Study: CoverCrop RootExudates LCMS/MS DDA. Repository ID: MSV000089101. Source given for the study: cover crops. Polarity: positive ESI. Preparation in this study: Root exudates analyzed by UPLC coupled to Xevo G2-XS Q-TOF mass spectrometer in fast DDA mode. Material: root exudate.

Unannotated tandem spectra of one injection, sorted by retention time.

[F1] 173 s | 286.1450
70.0650: 999; 119.0476: 50; 123.0476: 40; 127.0835: 118; 127.0919: 254; 132.1024: 82; 155.0845: 69; 174.0519: 73; 174.0658: 50; 241.0942: 40

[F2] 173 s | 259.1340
79.0555: 51; 96.0797: 65; 104.1092: 142; 114.0919: 999; 213.0669: 142

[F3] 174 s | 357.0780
70.0664: 373; 100.1132: 842; 114.0900: 764; 114.0979: 583; 116.0694: 300; 135.0780: 619; 150.0942: 352; 150.1031: 281; 181.1047: 265; 195.0558: 308; 196.1710: 711; 197.1314: 267; 198.1185: 305; 209.1608: 367; 213.1993: 999; 228.1567: 292; 230.2187: 232; 242.1179: 290; 244.2010: 392; 322.2560: 389; 323.2385: 240; 340.2560: 871

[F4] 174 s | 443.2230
84.0476: 130; 114.0581: 163; 116.0695: 423; 141.0788: 117; 169.1343: 236; 171.1503: 925; 171.1608: 304; 172.1531: 119; 191.0476: 165; 197.1289: 142; 199.1452: 289; 217.1178: 142; 221.0790: 130; 222.0835: 143; 227.1082: 999; 231.0872: 176; 231.1012: 149; 248.0589: 126; 277.0948: 130; 282.1433: 213; 297.1169: 163; 426.1955: 148

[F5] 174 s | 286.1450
70.0648: 771; 70.0710: 214; 86.1048: 75; 113.1013: 118; 117.0074: 63; 121.0352: 58; 127.0889: 999; 148.0896: 74; 155.0776: 54; 160.9926: 125; 164.0735: 54; 173.0979: 78; 174.0553: 180; 174.0665: 91; 197.0781: 50; 198.0789: 63; 199.0932: 47; 223.1611: 56; 229.1619: 57; 230.1665: 51; 240.0910: 49; 241.0895: 70

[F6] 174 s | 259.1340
96.0796: 55; 96.0842: 55; 104.1032: 66; 111.0471: 115; 114.0925: 999; 132.9750: 147; 140.0540: 48; 170.0673: 48; 184.0709: 51; 185.0731: 108; 211.0945: 41; 213.0658: 215; 214.1434: 55

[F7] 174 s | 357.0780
70.0625: 203; 70.0682: 126; 100.1119: 999; 114.0919: 331; 126.0995: 167; 135.0773: 341; 135.0875: 154; 164.1087: 123; 181.0993: 144; 196.1707: 600; 197.1308: 129; 199.1160: 126; 210.1163: 124; 213.1939: 653; 213.2055: 460; 230.2216: 174; 242.1101: 143; 242.1227: 132; 244.1994: 353; 322.2513: 430; 323.2474: 258; 340.2629: 906

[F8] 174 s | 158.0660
91.0539: 94; 115.0550: 607; 116.0586: 94; 142.0655: 168; 143.0733: 999; 156.0817: 52

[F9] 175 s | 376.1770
70.0655: 69; 70.0699: 72; 109.0305: 47; 113.0734: 69; 127.0382: 102; 130.0467: 45; 130.0831: 94; 130.0923: 72; 137.0713: 101; 154.0970: 311; 169.1341: 54; 172.1091: 999; 216.1524: 105; 229.1210: 45; 244.1329: 60; 274.1346: 90; 285.8130: 67; 298.1420: 52; 316.1519: 241; 317.1543: 54; 318.0937: 52; 330.0717: 45

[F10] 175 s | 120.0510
51.0256: 56; 65.0389: 41; 77.0390: 999; 77.0436: 368; 78.0416: 125; 91.0512: 170; 91.0567: 313; 92.0553: 79; 103.0522: 714; 103.0606: 175; 105.0339: 43; 106.0627: 41; 118.0709: 72

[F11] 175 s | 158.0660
91.0544: 73; 115.0545: 563; 116.0585: 87; 142.0648: 138; 143.0727: 999; 144.0777: 95

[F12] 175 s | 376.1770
70.0642: 106; 81.0361: 95; 86.0950: 112; 120.0812: 119; 127.0438: 72; 130.0817: 108; 130.0891: 131; 137.0704: 107; 137.1018: 76; 154.0987: 630; 155.1049: 77; 172.1079: 999; 175.0458: 84; 212.1400: 74; 244.1351: 80; 256.1183: 87; 274.1254: 96; 274.1367: 102; 316.1390: 141; 316.1546: 390; 317.1536: 99; 318.0961: 105

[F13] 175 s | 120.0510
77.0402: 999; 78.0393: 52; 78.0445: 49; 91.0548: 378; 91.0596: 124; 93.0605: 96; 95.0263: 44; 102.0413: 77; 103.0570: 770; 103.8626: 40; 104.0576: 161; 118.0713: 72

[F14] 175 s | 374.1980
72.0817: 70; 86.0962: 999; 86.1023: 179; 127.0379: 132; 129.1102: 55; 130.0487: 65; 148.0600: 246; 159.1166: 66; 173.1282: 326; 173.1382: 70; 175.1049: 47; 175.1156: 92; 199.1801: 311; 201.1233: 72; 248.0504: 62; 261.1385: 84; 261.1523: 53

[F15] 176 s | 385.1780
70.0660: 71; 105.9772: 165; 105.9840: 109; 110.9379: 100; 127.0399: 66; 130.0469: 52; 131.0479: 182; 145.0516: 46; 181.0496: 999; 197.1248: 51; 252.1260: 146; 254.1159: 44; 255.0876: 720; 256.0910: 46; 278.1253: 67; 294.1447: 51; 310.1641: 46; 325.1716: 100; 325.1819: 104; 326.1621: 75; 326.1863: 78; 368.1829: 85

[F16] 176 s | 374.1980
69.0707: 40; 72.0823: 64; 86.0969: 999; 86.1022: 218; 128.1058: 107; 128.1169: 41; 129.1018: 62; 130.0534: 108; 148.0612: 130; 173.1302: 634; 175.1078: 72; 188.0937: 47; 193.0990: 46; 199.1760: 89; 199.1892: 275; 217.0937: 53; 255.1198: 41; 261.1396: 106; 329.1183: 44

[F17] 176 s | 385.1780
70.0639: 112; 70.0699: 90; 72.0835: 90; 84.0409: 91; 105.9755: 122; 105.9811: 295; 110.9371: 134; 115.0948: 103; 127.0417: 97; 131.0441: 372; 131.0546: 98; 175.1241: 105; 181.0488: 999; 189.1273: 115; 209.1831: 86; 224.1640: 109; 227.1745: 87; 242.1334: 83; 245.2234: 95; 254.1539: 91; 255.0849: 573; 255.0959: 151

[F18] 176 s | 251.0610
91.0542: 463; 91.0611: 88; 119.0474: 785; 119.0566: 173; 120.0837: 77; 129.0340: 157; 135.0478: 63; 147.0443: 902; 148.0488: 114; 162.0341: 61; 164.0434: 74; 165.0487: 84; 170.1143: 92; 170.1269: 93; 175.0391: 999; 176.0487: 108; 179.0303: 68; 179.0763: 95; 207.0692: 385; 208.0730: 79; 233.1072: 76; 233.1209: 61

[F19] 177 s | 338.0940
116.0502: 55; 133.0522: 180; 145.0534: 56; 146.0610: 84; 147.0672: 54; 161.0472: 824; 162.0512: 54; 176.0704: 999; 177.0739: 58; 178.0864: 63

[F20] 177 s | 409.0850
120.0827: 999; 141.0721: 400; 166.0868: 671; 188.0752: 378; 192.0835: 407; 201.0651: 528; 210.1005: 471; 212.0614: 749; 229.1175: 434; 235.1033: 457; 237.0963: 464; 246.0433: 536; 247.0656: 393; 248.1323: 542; 250.1180: 378; 261.0844: 756; 262.0729: 485; 265.0746: 421; 280.1419: 378; 348.2354: 743; 351.2046: 671; 392.1780: 393

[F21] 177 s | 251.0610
91.0532: 201; 91.0599: 160; 115.0581: 80; 117.0276: 67; 118.0414: 74; 119.0500: 836; 120.0504: 63; 129.0325: 61; 129.0404: 70; 147.0447: 724; 150.0335: 94; 154.1232: 70; 162.0343: 59; 163.0509: 50; 164.0532: 74; 173.1448: 81; 175.0401: 999; 176.0374: 85; 179.0421: 59; 207.0606: 134; 207.0688: 156; 236.0686: 54

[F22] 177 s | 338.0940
116.0501: 71; 133.0527: 185; 145.0521: 58; 146.0607: 104; 147.0693: 75; 161.0469: 877; 162.0523: 59; 176.0710: 999; 177.0769: 73; 178.0862: 56

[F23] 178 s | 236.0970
79.0588: 314; 91.0543: 439; 91.0591: 275; 98.0722: 173; 105.0754: 324; 107.0846: 999; 107.0938: 402; 108.0837: 199; 109.1042: 211; 115.0600: 182; 120.0776: 248; 122.1043: 182; 134.1020: 240; 135.0814: 396; 137.0956: 173; 145.1024: 354; 147.1020: 195; 154.0476: 398; 154.0599: 282; 162.1273: 622; 190.1173: 175; 190.1259: 655

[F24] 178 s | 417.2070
72.0798: 205; 86.0952: 570; 86.1020: 674; 87.0997: 139; 102.0579: 174; 118.0920: 305; 143.1176: 999; 148.0640: 192; 171.1138: 494; 173.1291: 165; 175.1160: 375; 185.1241: 168; 185.1719: 401; 199.1746: 142; 201.1205: 142; 215.1405: 216; 243.1311: 200; 247.1298: 196; 261.0728: 307; 283.1968: 142; 285.1826: 155; 344.0968: 157

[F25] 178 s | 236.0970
91.0511: 404; 91.0575: 231; 105.0686: 276; 107.0879: 752; 107.0941: 276; 108.0873: 341; 121.0862: 147; 121.0934: 175; 122.0936: 152; 134.1011: 165; 135.0827: 276; 136.0797: 160; 138.0601: 183; 145.0924: 157; 145.1050: 319; 147.1086: 244; 154.0502: 952; 162.1281: 942; 176.1060: 191; 180.1346: 142; 190.1232: 999; 191.1253: 221

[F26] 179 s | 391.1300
245.1003: 999; 246.1015: 45

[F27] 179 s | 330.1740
70.0656: 999; 112.0773: 221; 112.0858: 128; 116.0733: 321; 120.0812: 238; 121.0869: 559; 128.0806: 200; 128.0879: 152; 147.0240: 146; 153.0993: 151; 158.0891: 130; 169.0745: 308; 171.1084: 181; 171.1200: 176; 175.1141: 221; 187.1465: 334; 216.1375: 157; 217.0335: 164; 229.1519: 312; 229.1631: 411; 269.0895: 137; 270.1894: 140

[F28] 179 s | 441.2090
70.0648: 48; 72.0818: 334; 110.0733: 46; 116.0706: 999; 169.1263: 45; 169.1361: 82; 175.1264: 77; 181.0955: 132; 183.1494: 51; 188.0964: 54; 196.0562: 51; 197.1310: 161; 199.1099: 143; 209.0937: 428; 215.1368: 63; 227.1000: 54; 227.1121: 64; 305.1570: 49; 329.1920: 68; 359.8969: 49; 369.1926: 77; 382.1258: 102

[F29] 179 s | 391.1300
245.1008: 999

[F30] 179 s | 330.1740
70.0646: 479; 104.1064: 189; 115.0946: 254; 116.0741: 434; 120.0791: 439; 120.0859: 364; 121.0828: 187; 143.1261: 189; 158.0169: 277; 171.1142: 229; 173.1097: 197; 175.1164: 236; 175.1259: 283; 186.0066: 248; 187.1435: 999; 187.1544: 312; 201.1159: 200; 211.0910: 211; 215.0806: 240; 216.1280: 202; 217.0314: 243; 254.8792: 181

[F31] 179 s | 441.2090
70.0656: 143; 72.0803: 82; 116.0709: 999; 141.0706: 134; 169.1305: 95; 181.0951: 95; 181.1027: 172; 197.1286: 206; 199.1038: 130; 199.1157: 141; 209.0914: 330; 213.0922: 151; 215.1334: 85; 227.1044: 211; 233.1326: 199; 251.0984: 161; 261.0734: 142; 280.1746: 78; 308.1556: 92; 316.1451: 78; 327.1740: 96; 398.2668: 104

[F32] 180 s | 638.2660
221.0814: 679; 579.2072: 999; 580.2147: 296

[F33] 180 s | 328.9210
101.0162: 57; 101.0227: 57; 103.0541: 111; 110.9408: 53; 116.0722: 72; 120.0810: 999; 121.0844: 67; 127.0313: 43; 136.0793: 62; 147.0229: 120; 165.0511: 54; 171.0161: 46; 173.0367: 87; 186.0089: 84; 187.1458: 112; 203.0139: 128; 205.0089: 65; 217.0291: 163; 257.0823: 42; 266.1055: 46

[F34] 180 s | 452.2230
70.0662: 155; 96.0611: 113; 110.0725: 145; 156.0799: 999; 162.1001: 118; 171.0782: 124; 174.0825: 122; 183.1487: 131; 202.1158: 136; 215.1454: 152; 221.1328: 202; 255.1448: 161; 261.0630: 204; 291.1369: 180; 322.1736: 156; 347.1786: 619; 347.6860: 155; 368.1906: 210; 369.2009: 156; 396.2263: 125; 439.2247: 163; 452.2213: 295

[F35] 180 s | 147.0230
65.0389: 275; 75.0244: 99; 77.0396: 363; 91.0555: 719; 92.0483: 907; 92.0567: 474; 93.0540: 117; 102.0314: 632; 102.0381: 715; 104.0501: 438; 104.0557: 186; 106.0681: 117; 107.0740: 97; 118.0749: 110; 120.0454: 527; 120.0827: 108; 129.0423: 270; 129.0515: 396; 129.0610: 261; 130.0292: 999; 130.0389: 275; 132.0835: 109

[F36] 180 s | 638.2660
177.0648: 44; 221.0824: 999; 478.1735: 44; 579.2078: 930; 580.2159: 197

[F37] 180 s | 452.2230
70.0667: 449; 72.0890: 156; 156.0772: 999; 161.1151: 176; 166.0962: 196; 176.1123: 165; 183.1513: 204; 186.0604: 162; 244.1188: 196; 253.0632: 159; 324.1924: 270; 326.1713: 156; 331.1753: 177; 347.1692: 175; 347.1851: 543; 347.6853: 305; 348.1940: 187; 368.1884: 312; 390.9409: 219; 435.1430: 250; 435.2146: 173; 452.2178: 772

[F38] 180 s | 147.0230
65.0376: 174; 76.0366: 103; 77.0336: 56; 77.0398: 184; 79.0440: 48; 89.0453: 93; 91.0555: 118; 92.0492: 999; 93.0544: 46; 102.0356: 730; 103.0407: 85; 103.0653: 48; 104.0552: 64; 106.0614: 46; 118.0590: 50; 119.0472: 71; 119.0648: 54; 120.0443: 319; 129.0387: 133; 129.0479: 420; 130.0266: 436; 132.0793: 51

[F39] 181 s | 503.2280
114.1042: 284; 145.0263: 118; 157.1090: 87; 177.0516: 158; 177.0605: 212; 201.0586: 226; 246.1136: 194; 252.0896: 101; 288.1465: 113; 305.1681: 289; 306.1584: 417; 306.1727: 999; 307.1736: 169; 319.1051: 86; 325.1060: 679; 337.1125: 103; 355.1183: 237; 356.1257: 79; 438.2016: 397; 438.2215: 105; 439.2116: 153; 455.2277: 380

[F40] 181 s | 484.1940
70.0669: 444; 110.0669: 132; 127.0363: 156; 127.0482: 107; 128.0694: 243; 130.0840: 707; 145.0464: 78; 161.0618: 414; 164.0712: 74; 187.0584: 84; 193.0905: 77; 211.1003: 62; 213.1246: 63; 238.1076: 91; 256.1167: 472; 256.1281: 313; 274.1278: 999; 386.1707: 76; 397.2182: 81; 405.2466: 138; 467.3095: 68; 484.1974: 136

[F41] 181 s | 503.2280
72.0824: 99; 114.1078: 86; 131.1300: 95; 137.0616: 94; 177.0545: 399; 177.0661: 88; 201.0534: 223; 231.0638: 92; 246.1111: 141; 258.1531: 88; 288.1317: 95; 305.1598: 124; 306.1722: 999; 307.1742: 120; 307.1896: 163; 325.1039: 302; 325.1189: 196; 337.1141: 96; 355.1198: 284; 438.2046: 301; 439.1992: 125; 455.2331: 267

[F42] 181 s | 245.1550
69.0719: 249; 86.0961: 999; 86.1021: 878; 91.0491: 102; 105.0376: 96; 108.0878: 102; 118.0616: 102; 119.0475: 107; 122.1012: 190; 140.0618: 129; 141.0742: 136; 145.0829: 153; 146.0630: 107; 158.1009: 142; 160.0515: 153; 164.0632: 115; 164.0718: 175; 167.0884: 110; 177.0862: 110; 199.1226: 99; 204.0751: 104; 214.0875: 147

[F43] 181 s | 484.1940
70.0653: 567; 109.0274: 168; 110.0622: 181; 111.0528: 168; 112.0814: 131; 116.0768: 135; 120.0826: 129; 125.0691: 118; 127.0419: 318; 128.0750: 506; 130.0872: 596; 145.0552: 116; 152.0662: 134; 161.0520: 120; 161.0643: 118; 191.0993: 139; 238.1109: 355; 251.1123: 116; 256.1198: 431; 274.1289: 999; 275.1366: 271; 396.1958: 122

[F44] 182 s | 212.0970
84.0447: 186; 85.0286: 398; 95.0119: 51; 102.0561: 159; 130.0501: 999

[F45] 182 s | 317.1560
60.0801: 66; 85.0662: 999; 86.1011: 83; 128.0476: 87; 128.0889: 62; 139.0772: 46; 144.1344: 49; 144.1408: 48; 146.0600: 811; 147.0615: 74; 172.0779: 48; 198.0540: 106; 198.0946: 324; 202.1305: 163; 204.0629: 146; 204.0713: 124; 212.1031: 50; 212.1148: 92; 216.0627: 106; 222.0933: 51; 240.1015: 258; 258.1124: 75

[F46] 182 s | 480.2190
70.0656: 173; 127.0400: 104; 130.0880: 386; 145.0486: 61; 172.0962: 54; 238.1102: 41; 256.1209: 169; 274.1259: 292; 274.1388: 212; 275.1315: 73; 334.1862: 505; 335.1875: 55; 384.1673: 199; 385.1669: 49; 402.1777: 94; 420.1866: 999; 421.1891: 133

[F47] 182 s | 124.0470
77.0387: 999; 78.0422: 48; 79.0539: 398; 106.0655: 332

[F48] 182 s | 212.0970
83.0858: 42; 84.0450: 166; 85.0286: 463; 102.0550: 121; 130.0502: 999; 131.0557: 43

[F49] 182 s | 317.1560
60.0830: 62; 85.0657: 999; 85.0729: 198; 128.0465: 55; 144.0812: 67; 144.1401: 129; 146.0605: 745; 147.0655: 54; 170.1026: 61; 184.1163: 51; 198.0561: 132; 198.0912: 576; 202.1242: 109; 204.0664: 246; 204.0769: 126; 212.1148: 88; 216.0668: 146; 230.1223: 80; 240.1019: 189; 258.1124: 221; 269.1568: 51; 300.1538: 50

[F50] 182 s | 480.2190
70.0649: 213; 127.0364: 45; 130.0874: 430; 172.1042: 44; 225.0786: 57; 232.1233: 46; 238.1096: 80; 256.1087: 41; 256.1167: 99; 256.1277: 83; 274.1302: 364; 275.1324: 52; 334.1874: 565; 335.1962: 91; 384.1689: 211; 402.1838: 77; 403.1769: 42; 420.1876: 999; 421.1896: 133

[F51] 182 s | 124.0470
77.0388: 999; 79.0543: 367; 106.0663: 340

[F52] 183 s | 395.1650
114.1063: 63; 131.1278: 51; 175.0370: 174; 175.0463: 73; 176.0517: 58; 201.0541: 49; 219.0662: 686; 233.0425: 52; 265.0726: 999; 266.0757: 97; 305.1647: 84; 306.1679: 53; 307.1732: 41; 335.1613: 42; 378.1668: 56

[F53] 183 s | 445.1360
109.0326: 44; 110.0609: 957; 128.0498: 58; 146.0614: 999; 147.0643: 44; 174.0547: 283; 192.0596: 42; 192.0689: 79

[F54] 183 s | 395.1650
114.1039: 103; 131.1282: 43; 175.0385: 195; 176.0509: 47; 177.0573: 61; 201.0569: 41; 219.0664: 636; 233.0468: 99; 265.0710: 999; 266.0742: 65; 266.0870: 43; 305.1613: 121; 306.1683: 50; 307.1718: 54; 336.1505: 58

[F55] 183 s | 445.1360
110.0609: 905; 111.0629: 53; 146.0608: 999; 147.0691: 53; 174.0561: 312; 192.0681: 126

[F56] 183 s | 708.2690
528.2164: 999; 529.2208: 154; 690.2669: 73; 691.2729: 60; 708.2783: 611

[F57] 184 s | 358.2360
86.0976: 322; 86.1020: 164; 100.1096: 445; 100.1186: 227; 114.0921: 999; 114.1000: 378; 116.0765: 131; 138.0922: 203; 157.1377: 178; 185.1802: 169; 196.1676: 221; 209.1604: 158; 213.1983: 956; 217.1432: 151; 226.1924: 188; 227.1759: 128; 228.1562: 225; 322.2552: 177; 322.2651: 145; 323.2513: 148; 340.2580: 452; 340.2713: 230

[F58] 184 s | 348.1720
70.0650: 999; 83.0572: 148; 85.0914: 74; 87.1039: 167; 97.0252: 93; 111.0090: 113; 127.0458: 195; 130.0803: 219; 130.0869: 502; 131.0929: 222; 177.0694: 74; 186.0614: 122; 188.0368: 211; 189.0484: 89; 217.0952: 80; 220.1774: 91; 247.1610: 176; 272.1403: 80; 288.0916: 93; 302.1525: 87; 304.2402: 83; 330.1585: 96

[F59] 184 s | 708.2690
528.2162: 999; 529.2125: 103; 529.2301: 112; 690.2650: 90; 691.2804: 54

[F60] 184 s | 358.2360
84.0850: 82; 86.0965: 93; 98.9922: 92; 100.1136: 278; 114.0926: 556; 116.0695: 132; 143.1171: 63; 157.1358: 107; 175.1217: 68; 182.1340: 62; 186.0810: 131; 196.1702: 235; 197.1268: 112; 197.1362: 72; 209.1621: 88; 210.1665: 65; 212.2123: 98; 213.1968: 999; 214.1944: 77; 230.2237: 167; 322.2538: 172; 340.2627: 392

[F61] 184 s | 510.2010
100.1191: 58; 183.0631: 67; 212.1288: 53; 229.1568: 664; 251.0938: 999; 252.0966: 53; 273.0852: 46; 283.0742: 62; 318.1358: 268; 342.1097: 113; 365.1198: 450; 377.1737: 49; 380.1670: 66; 420.2153: 104; 420.2332: 110

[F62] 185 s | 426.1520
70.0658: 186; 81.0373: 144; 84.0846: 148; 91.0583: 280; 109.0333: 152; 114.0543: 999; 114.0645: 239; 115.0545: 254; 115.0630: 205; 127.0390: 145; 128.0709: 159; 136.0774: 131; 150.0809: 264; 150.0933: 247; 174.0782: 996; 204.1136: 132; 216.0991: 130; 300.1098: 537; 337.1818: 270; 343.1530: 150; 343.1649: 329; 343.1782: 335

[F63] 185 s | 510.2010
100.1119: 137; 130.0534: 70; 212.1293: 178; 229.1561: 967; 239.0847: 191; 251.0944: 999; 274.1416: 94; 283.0827: 135; 317.1237: 82; 318.1331: 391; 342.1143: 366; 349.1548: 73; 365.1180: 490; 366.1151: 125; 377.1701: 82; 378.1913: 98; 380.1755: 125; 412.1196: 167; 420.2118: 153; 420.2269: 151; 466.2061: 71; 480.1909: 96
